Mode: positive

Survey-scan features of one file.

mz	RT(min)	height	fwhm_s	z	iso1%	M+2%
304.629	1.66	3.6e3	34	-	-	-
818.369	1.66	3.1e3	31	-	-	-
381.036	1.66	2.8e3	25	-	-	-
405.468	1.66	1.9e3	28	-	-	-
611.311	1.75	2.2e3	11	-	-	-
1127.692	1.79	2.7e3	46	-	-	-
378.027	1.79	2.4e3	23	-	-	-
811.943	1.79	2.1e3	23	-	-	-
154.997	1.82	3.3e3	71	-	-	-
154.002	1.82	2.0e3	11	-	-	-
1218.610	1.82	2.0e3	20	-	-	-
223.562	1.88	4.7e3	10	-	-	-
310.994	1.88	4.7e3	7	-	-	-
307.989	1.88	4.4e3	23	-	-	-
812.920	1.88	3.7e3	10	-	-	-
117.590	1.88	3.5e3	105	-	-	-
1217.466	1.88	3.5e3	141	-	-	-
304.649	1.88	2.4e3	28	-	-	-
812.405	1.88	2.4e3	27	-	-	-
1103.621	1.88	1.9e3	27	-	-	-
821.362	1.90	2.2e3	19	2	115	-
155.000	1.90	2.0e3	23	-	-	-
310.007	1.90	1.8e3	17	-	-	-
154.000	2.01	4.9e3	30	-	-	-
550.852	2.01	2.6e3	20	-	-	-
1122.554	2.01	1.6e3	21	-	-	-
377.034	2.01	1.6e3	30	-	-	-
377.041	2.07	7.0e3	7	-	-	-
1125.615	2.10	4.4e3	75	-	-	-
203.096	2.10	3.3e3	33	-	-	-
818.398	2.13	3.3e3	13	-	-	-
203.088	2.13	2.0e3	27	-	-	-
269.947	2.16	3.8e3	10	-	-	-
265.954	2.19	1.8e4	10	-	-	-
267.951	2.19	1.5e4	12	-	-	-
377.042	2.19	8.1e3	22	-	-	-
625.252	2.24	1.3e3	15	-	-	-
309.004	2.27	3.1e4	10	-	-	-
311.002	2.27	3.0e4	10	-	-	-
267.951	2.27	2.3e4	42	-	-	-
